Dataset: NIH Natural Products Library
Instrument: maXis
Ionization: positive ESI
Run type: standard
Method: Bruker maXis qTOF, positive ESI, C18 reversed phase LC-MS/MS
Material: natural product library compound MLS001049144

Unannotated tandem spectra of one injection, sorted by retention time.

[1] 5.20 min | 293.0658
- major: 217.0867,156.0360,201.0160,119.0747,284.0424,229.0575,291.0560,256.0644,261.1599,175.9487,215.0370,150.0579
- minor: 110.9982,263.0642,161.1287,184.9933,276.0689,183.0817,256.2683

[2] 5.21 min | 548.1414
- major: 370.1267,285.0753,217.0877,324.1199,245.0832
- minor: 371.1304,218.0894,286.0768,325.1292,352.1165,267.0670,266.0842

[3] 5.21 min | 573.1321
- major: 306.0722,324.1227,315.0478,366.0882,248.0325,569.6771,318.0755,519.6778,462.7840,529.1280,254.0207,245.0888,336.0784,377.1144,460.5261,337.0789,555.1024,569.3113,362.1006,379.0029,393.2222,403.1149

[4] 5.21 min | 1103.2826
- major: 573.1368,575.1375
- minor: 643.0952,576.1335,851.1670,529.1765,351.0180,829.9788,187.0618,915.9120,956.2944,300.0473,917.3401,340.3866,574.2036,768.0497,306.0660,529.1245,537.3710,560.7719,917.1110,571.1221

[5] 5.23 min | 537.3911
- major: 537.3922,324.1352,364.0427,333.0136,251.0510,335.1235,342.0230,350.9774,490.3057,328.1176,488.1310,453.1799,247.9262,351.1601,357.0588,209.0900,282.9838,505.3192,276.0394,288.9105
- minor: 322.0495,481.2561

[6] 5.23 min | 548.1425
- major: 285.0766,370.1328
- minor: 306.0938,324.1201,369.1643,259.1089,281.8766,464.7733,128.9492,245.0795,533.1721,546.1362,344.0763,223.1442,131.0391,348.9779,437.0229,286.0858,507.1596,202.9567,190.9557,282.1541

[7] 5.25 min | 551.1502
- major: 285.0741,370.1301,551.1536,324.1197,294.9329,364.1682,327.1631,119.9561,217.0882,379.8371,367.9800,366.1497,115.9615,286.1062,142.8973,369.1454,259.0802,317.1183,482.5803,206.0477,221.0858,319.1951

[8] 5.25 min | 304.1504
- major: 248.0922,175.0667,217.0732,218.0801,216.0648,233.0679,142.8448,161.0861,148.0784,168.1670,190.0877,170.0798,188.0718,130.0682,172.0817,249.0965,158.0690,260.0678,146.0651,164.0322,172.0373,163.0853

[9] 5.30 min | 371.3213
- major: 268.2637,269.2707,105.0741,141.8665,269.8969,95.0878,314.9951,270.2763
- minor: 118.0368,205.1002,233.2304,212.2039,296.0823,359.0812,193.1927,305.0952,109.1067,311.0477,259.2210,110.1131,324.1674,211.1961

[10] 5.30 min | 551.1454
- major: 371.1363,549.3635,285.0700,549.3977,324.1146,370.1975,163.1741,453.1968,370.1223,413.9443,436.7482,228.9101,253.0416,489.2617
- minor: 195.0395,266.8971,529.1904,467.3039,375.8443,460.0355,270.0931,102.0743

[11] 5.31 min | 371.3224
- major: 268.2618,255.1163,261.0795,109.1004
- minor: 369.2750,354.1798,269.2708,269.2302,352.3469,369.3056,137.0646,317.0648,359.2432,140.9245,223.1619,342.0743,151.1522,268.0786,227.0258,191.0821,239.0350,345.0440

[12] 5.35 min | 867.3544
- major: 453.1705
- minor: 454.1709,455.1715,704.0212,820.9566,424.3676,524.1891,570.1910,350.1799,425.2085,453.1007,368.4153,451.9564,288.0755,456.1685,484.8519,826.4001,554.7515,437.2053,342.9549,717.0615,737.8784

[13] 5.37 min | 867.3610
- major: 453.1717,454.1650
- minor: 455.1916,127.1632,478.0873,751.7181,299.0660,565.4579,351.1266,372.8873,453.6674,259.0930,443.8774,318.1185,391.1259,432.0031,413.3212,554.7234,589.8138,325.0282,709.7468,495.7105

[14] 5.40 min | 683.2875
- major: 679.4553,340.1566,680.4648,220.9524,317.1038,158.1289,341.1535,120.8404,177.0196,424.1335,453.8027,270.3351,305.8534,437.2015,492.2111,259.0895,368.8965,231.0984,681.4920,281.0851,661.0713,459.0710

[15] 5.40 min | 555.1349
- major: 297.0540,298.0468,295.1821,108.0531,217.9568,278.2592,296.2260,370.1361,413.9604,169.0740,360.1870,107.9228
- minor: 305.0811,413.7943,285.0666,511.2598,286.8807,287.7747,239.1643,330.9319,447.1243,120.0933

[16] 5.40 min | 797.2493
- major: 537.3931,281.0798,538.3967,539.3895,299.0951,282.0820
- minor: 283.0902,425.1384,114.0150,623.1545,381.2227,251.9568,276.8500,494.0232,283.0104,369.2291,532.4229,284.9490,294.6763,376.1760,300.0854,407.7799

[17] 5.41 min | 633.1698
- major: 375.0778,376.2030,183.9877,284.0862,182.1216,378.1550,200.0888,377.1613,393.8502,618.5178,279.2229,245.0918,437.2057,373.1711,376.1480,292.9296,487.2693,217.1055,553.1115,199.7680,382.8877,567.2003

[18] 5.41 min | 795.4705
- major: 537.3917,538.3965,281.0802
- minor: 199.0513,282.0858,461.5648,306.8566,323.0895,475.9872,525.7259,539.3975,144.9386,291.9799,540.3948,259.1087,375.1190,394.4191,536.2000,416.4829,535.2188,619.2902,543.7802

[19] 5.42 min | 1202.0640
- major: 943.9933,281.0768,299.0898,782.6696,310.1391,1076.7042,562.7156,426.1361,928.4474,892.6433,1091.5602,577.2745,1038.7874,367.8765,426.3087,149.9581,437.1932,723.7115,788.6946,827.7044,945.0281,654.8531

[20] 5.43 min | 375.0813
- major: 255.2343
- minor: 158.9284,272.0593,353.1620,361.0947,292.8207,305.9579,190.9254,345.0553,224.8689,342.9548,342.0745,218.0627,314.0915,325.0711,278.2162,256.2360,275.9369,109.0360,256.2238,274.0523,302.0540

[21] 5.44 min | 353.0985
- major: 135.0467,219.0795,247.0753,135.0080,160.0483,190.0907
- minor: 175.0471,187.0511,163.0395,185.0717,218.0744,109.0942,237.8642,220.0909,136.0506,207.8744,131.0448,185.1749,130.0420,269.1226,147.0453,262.0518

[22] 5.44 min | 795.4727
- major: 538.3965,537.3981,310.8898,379.2707,201.9343,319.8602,344.9591,732.3093,278.2029,384.2600,158.9607,244.9331,437.1935,679.3108,539.3893,589.0839,355.1996,596.1042,679.9853
- minor: 457.7290,279.0468,522.0994

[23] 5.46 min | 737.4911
- major: 737.5018
- minor: 437.1936,290.9235,355.1284,539.0894,449.7335,515.7387,563.7647,294.9328,518.7760,508.0700,134.9941,381.1923,645.9710,621.4074,651.6439,435.1194,537.3994,375.0770,538.3779,250.9218,435.0447

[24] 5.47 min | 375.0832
- major: 317.0674,235.1371,318.0759,345.0587,320.8898,331.0661,201.9287,185.1100,177.0701,255.2274,341.0814,256.2368,373.1329,273.1734,112.9909,219.0897,286.9045,342.0773,232.0799,314.0845,343.0766,271.8821

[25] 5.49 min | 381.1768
- major: 362.9572,300.0405,296.7366,218.1625,181.0435,365.1217,240.1626

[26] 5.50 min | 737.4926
- major: 737.5027
- minor: 493.7620,103.0397,555.6323,601.3876,107.9662,277.9471,735.2792,359.1601,114.0999,153.0373,475.1190,481.0810,367.8802,563.0648,529.7761,725.4041,618.7452,365.8597,139.0594,358.9602,458.8149

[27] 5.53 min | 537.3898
- major: 537.3971,227.8694,259.0511,377.0606,205.0431,193.1843,336.0859,278.8738,298.7767,437.1975
- minor: 489.2000,357.1114,297.9207,385.1812,239.1274,259.0928,266.1205,277.0621

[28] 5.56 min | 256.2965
- major: 256.2973,201.0558,229.0491,199.0739,254.3002,211.1210,223.8851,131.0893,144.0798,209.8505,227.0560,215.0694,105.0700,254.1669
- minor: 143.0876,191.7803

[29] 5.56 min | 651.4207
- major: 651.4303
- minor: 570.8564,175.9463,617.2517,461.2103,649.4091,384.0533,458.8368,521.6403,648.3506,328.0167,226.9540,512.8905,295.8735,309.7189,501.3006,248.9144,337.1049,276.3405,389.1642,460.7402,535.9239

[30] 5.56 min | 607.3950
- major: 607.4026
- minor: 335.1818,124.0825,598.7020,602.0474,430.3416,376.8869,429.8091,516.9416,542.9362,394.7634,419.8654,423.9535,251.1236,265.7729,335.7395,437.1935,586.6760,496.9342,343.2572,392.2957,544.4120

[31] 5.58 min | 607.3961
- major: 607.4020
- minor: 272.9561,197.1073,189.1091,300.9168,339.1138,538.8347,447.9495,605.6319,465.7088,336.8708,372.3218,437.2098,408.9663,292.2249,365.1445,221.9179,550.7782,221.2068,269.8968,376.8441,262.9352

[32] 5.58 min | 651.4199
- major: 337.1089,351.9062,230.9985,327.0331,318.3135,107.9703,560.7816,399.4272,501.1576
- minor: 457.2306,623.1395,649.4807,505.3098,580.1185,649.4184,303.9384,379.9452,387.2423,468.9314,483.9754,565.9780,433.8164

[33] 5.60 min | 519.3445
- major: 519.3518
- minor: 154.9640,434.9368,277.0722,499.5910,184.0797,440.0113,145.0082,407.9933,515.0429,207.0374,333.8532,346.2209,414.8602,489.0462,502.3351,364.8635,233.0269,361.9496,331.2183,393.2030,363.7542

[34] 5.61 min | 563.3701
- major: 563.3760
- minor: 343.1356,154.0388,257.1201,538.7844,295.1140,267.1444,381.2347,329.1821,279.0968,448.6705,249.1751,436.9772,337.0099,365.0042,264.9629,456.9928,165.1582,226.9571,176.1048,337.0976,535.0949

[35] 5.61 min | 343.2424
- major: 304.8172,122.0953,290.1568,242.2307,229.0698,198.8942,156.0909,102.0944,282.2845,127.0331,190.9502,255.9884,282.9236,146.9343,340.6772,256.2241,256.0648,256.7149
- minor: 161.0835

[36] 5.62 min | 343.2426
- major: 343.2453
- minor: 158.9311,268.8519,136.9856,249.9487,107.0851,125.0556,297.8215,229.0730,208.9549,334.7850,309.7717

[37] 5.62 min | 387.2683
- major: 295.0322,273.7068,244.0744,226.9452,173.9457,330.2159,350.8174,269.2452,248.9303,307.3105,329.1101,228.8140,340.0899,302.8712,385.2989

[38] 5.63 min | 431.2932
- major: 431.2927,133.0656,133.1001,216.9768,189.0273,213.1355,351.8321
- minor: 196.0918,346.9141,253.0673,221.9508,95.9964,377.1693,258.9906,305.7390,356.8900,212.0476

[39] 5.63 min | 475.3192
- major: 200.2017,390.7326,132.0871,130.0864,353.1025,379.0928,269.1131,381.1106,391.1616,317.1503,296.9360,323.1508,430.1851
- minor: 294.6938,292.7393

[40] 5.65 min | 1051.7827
- major: 537.3928,538.3958,539.3923
- minor: 397.1793,809.0020,550.1248,617.0193,770.3580,539.1678,299.0762,323.1577,438.8180,687.7769,158.9635,540.9300,667.3809,697.2883,312.0455,728.0124,521.0223,129.0577,233.8114

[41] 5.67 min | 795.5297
- major: 323.1543,696.9366,183.1035,415.2009,464.8936,621.7003,637.7220,499.1285,459.0928,434.9950,107.9705,128.8453,381.2192,506.1026,755.4390,782.4423,400.1360,546.9600,388.7757,537.4084,538.4100,569.2172

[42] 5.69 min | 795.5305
- major: 537.4017,538.4001,775.2717,512.3951,478.8885,657.1122,759.6188,279.2033,386.1275,357.1682,343.1468,379.9302,481.0338,132.9899,204.9835,330.1399,578.8353,503.8978,277.1154,360.8525,583.0472,403.8392

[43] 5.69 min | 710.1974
- major: 245.0836,217.0847,246.0821
- minor: 161.1038,244.1054,140.9601,218.0895,708.4445,161.8246,302.1372,444.3138,245.9466,257.0851,399.8734,215.9519,394.8665,650.2122,98.0549,178.8517,294.0654,537.4089,620.0391

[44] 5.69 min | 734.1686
- major: 551.1617,324.1220,370.1256,552.1607,734.1776,553.1277,732.1774,267.0632,507.1378,384.8809,360.0703,554.1509,504.2642,604.7661,217.0977
- minor: 352.1083,551.2929,430.1066,595.9152,266.0754,397.8541,423.2574

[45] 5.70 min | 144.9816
- major: 103.9567,131.9659
- minor: 133.9556

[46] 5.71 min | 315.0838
- major: 103.0560,174.0586,229.0338,155.0037,268.8766,113.0248,195.0841,200.9994,285.0439,300.0700,282.0573,286.0524,265.2384,139.8847,161.1316,198.0587,197.0661,313.3127,170.0435,238.9338,211.0720
- minor: 155.0731

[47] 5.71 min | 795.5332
- major: 343.1245,417.2554,719.4779,487.4807,132.9852,586.3532,793.7283,330.1434,515.0068,457.0481,226.9481,673.6635,278.1666,579.1847,465.9155,537.3898,323.1578,233.1485,420.9714,747.6039,788.9023,649.9431

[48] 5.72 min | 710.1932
- major: 245.0819,217.0890,186.2300,218.0877,246.0745
- minor: 154.0455,119.0705,281.0887,302.1406,330.1231,522.8230,155.0483,246.0980,502.0630,577.3086,372.8370,407.1134,247.0965,344.0468,477.1869,216.2151,431.8749

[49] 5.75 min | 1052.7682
- major: 537.3939,538.4109,539.3959,135.0034
- minor: 897.4672,330.9032,599.2916,537.0257,735.6851,486.0140,503.5804,553.1307,591.0953,830.7370,440.0739,595.1864,721.5827,880.0292,957.5208,304.8972,369.2025,785.6298

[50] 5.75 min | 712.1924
- major: 217.0879,245.0812,218.0899
- minor: 246.0841,283.0910,185.1723,385.1466,544.2681,217.2230,123.1333,330.8670,709.4902,189.0928,312.0878,230.1133,331.1386,114.0215,302.1440,343.1356,709.4509,136.9389,180.0995

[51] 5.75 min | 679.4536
- major: 679.4607,240.9252,418.0933,244.9207,316.0735,343.9804,378.8524,437.2059,500.2763,537.3855,397.8896,595.8178,389.8123,283.8550,480.9419,410.2194,169.0845,351.1191,613.3516,638.3101,336.9186
- minor: 677.2169

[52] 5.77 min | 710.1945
- major: 217.0856,245.0813
- minor: 218.0879,154.0361,330.1372,216.7859,597.0178,102.9912,246.0876,381.0711,199.9508,101.9034,423.9696,141.0285,219.0924,395.0004,484.0805,194.0289,217.0410,156.0385,200.0437,318.1999

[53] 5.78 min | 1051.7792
- major: 537.3931,538.4058,539.3738
- minor: 128.0737,754.1804,589.5667,319.3867,371.2051,539.4274,683.9974,715.7923,301.8843,758.1428,129.0531,437.1724,226.9599,548.0071,881.3101,301.1620,653.7432,721.2667,733.1978

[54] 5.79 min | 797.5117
- major: 797.5184,795.5371
- minor: 599.6072,518.9791,568.2051,301.1203,133.9807,280.1846,483.8436,537.4538,274.0223,655.0613,712.9942,715.7551,794.5120,316.1827,537.4050,300.0403,500.0128,742.2410,245.0791,336.9034

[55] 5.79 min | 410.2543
- major: 299.0826,215.9192,145.0990,207.0570,132.9024,136.1108,211.0859,237.1860,119.0768,227.1816,132.1028,246.0990,363.2299,331.2213,280.1846,386.8622,388.7043,147.0595,388.2453
- minor: 196.1066,297.1205

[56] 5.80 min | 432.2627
- major: 98.9811,279.9781,141.0898,185.1123,290.1529,417.2546,144.9624,223.1201,331.1633,169.0195,225.1522,381.2767,344.1348,258.9900,235.1733,423.1827,380.4494
- minor: 329.1057

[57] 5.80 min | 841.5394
- major: 332.1855,517.6968,354.1646,303.9000,197.1155,773.2873,128.9558,643.1807,516.7734,537.4077,329.3007,392.0744,428.2090,133.9807,305.8774,490.3050,517.9957,641.6925,264.9300,353.1989,470.7861,563.8394

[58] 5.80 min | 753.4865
- major: 753.4935
- minor: 99.0822,156.9521,426.9661,469.0991,727.0557,536.3884,635.4661,194.0287,537.4045,225.0776,263.9170,220.9196,366.8157,637.5549,107.9723,462.8309,511.0703,315.8324,198.9051,399.8645,538.3908

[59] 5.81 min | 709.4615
- major: 709.4717
- minor: 707.4948,128.9559,707.4470,411.1308,245.0826,300.2924,537.3979,327.3285,435.2231,356.6978,702.0473,446.0099,560.3059,385.0250,429.2563,343.1317,538.4122,135.0056,147.1177,466.1515,706.1084

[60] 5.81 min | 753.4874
- major: 753.4931
- minor: 489.1560,493.7403,326.9109,537.4055,395.8951,470.9940,498.0749,722.7162,498.2481,429.4790,436.8813,598.8918,703.2026,383.6516,642.9039,230.2158,388.8775,367.2623,647.5449,430.8908,289.1642
